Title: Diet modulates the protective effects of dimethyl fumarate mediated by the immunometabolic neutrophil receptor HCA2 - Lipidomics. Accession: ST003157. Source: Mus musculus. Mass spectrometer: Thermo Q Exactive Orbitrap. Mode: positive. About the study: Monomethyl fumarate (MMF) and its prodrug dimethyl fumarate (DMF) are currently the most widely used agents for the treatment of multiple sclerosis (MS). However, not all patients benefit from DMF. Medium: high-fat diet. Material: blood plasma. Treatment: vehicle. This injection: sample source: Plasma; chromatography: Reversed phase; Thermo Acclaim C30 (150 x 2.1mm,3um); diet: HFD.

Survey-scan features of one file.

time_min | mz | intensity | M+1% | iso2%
3.69 | 1251.336 | 4.0e5 | - | -
3.69 | 700.130 | 2.7e5 | - | -
3.69 | 785.495 | 2.6e5 | - | -
3.69 | 682.166 | 2.5e5 | - | -
3.69 | 961.175 | 2.4e5 | - | -
3.74 | 536.369 | 6.0e6 | 27 | -
3.74 | 530.356 | 2.4e6 | 26 | -
3.74 | 706.143 | 1.7e6 | 41 | -
3.74 | 558.350 | 1.3e6 | - | -
3.74 | 632.168 | 1.2e6 | 46 | -
3.74 | 694.463 | 1.0e6 | 75 | -
3.74 | 631.160 | 8.6e5 | - | -
3.74 | 672.449 | 7.5e5 | 55 | -
3.74 | 1062.620 | 3.5e5 | - | -
3.78 | 554.173 | 4.0e6 | 41 | -
3.78 | 371.099 | 3.5e6 | - | -
3.78 | 841.202 | 3.4e5 | - | -
3.83 | 428.371 | 2.8e6 | - | -
3.83 | 574.384 | 1.3e6 | 36 | -
3.83 | 1126.607 | 9.4e5 | - | -
3.83 | 870.886 | 6.1e5 | - | -
3.83 | 914.913 | 4.4e5 | - | -
3.83 | 256.298 | 4.3e5 | - | -
3.83 | 856.546 | 3.8e5 | - | -
3.87 | 650.437 | 3.7e6 | 33 | -
3.87 | 1041.681 | 1.4e6 | - | -
3.87 | 842.527 | 7.9e5 | - | -
3.87 | 891.351 | 7.1e5 | - | -
3.91 | 600.400 | 2.3e6 | - | -
3.94 | 1137.700 | 6.7e6 | 64 | -
3.94 | 808.030 | 4.4e6 | 37 | -
3.94 | 1661.063 | 2.6e6 | 98 | 48
3.94 | 341.303 | 2.2e6 | - | -
3.94 | 1045.711 | 1.9e6 | - | -
3.94 | 1138.546 | 1.3e6 | - | -
3.96 | 2116.437 | 7.6e6 | 146 | 102
3.96 | 1596.082 | 6.8e6 | 28 | -
3.96 | 1365.389 | 5.6e6 | 102 | -
3.96 | 1103.705 | 4.2e6 | 83 | -
3.96 | 1047.638 | 4.1e6 | - | -
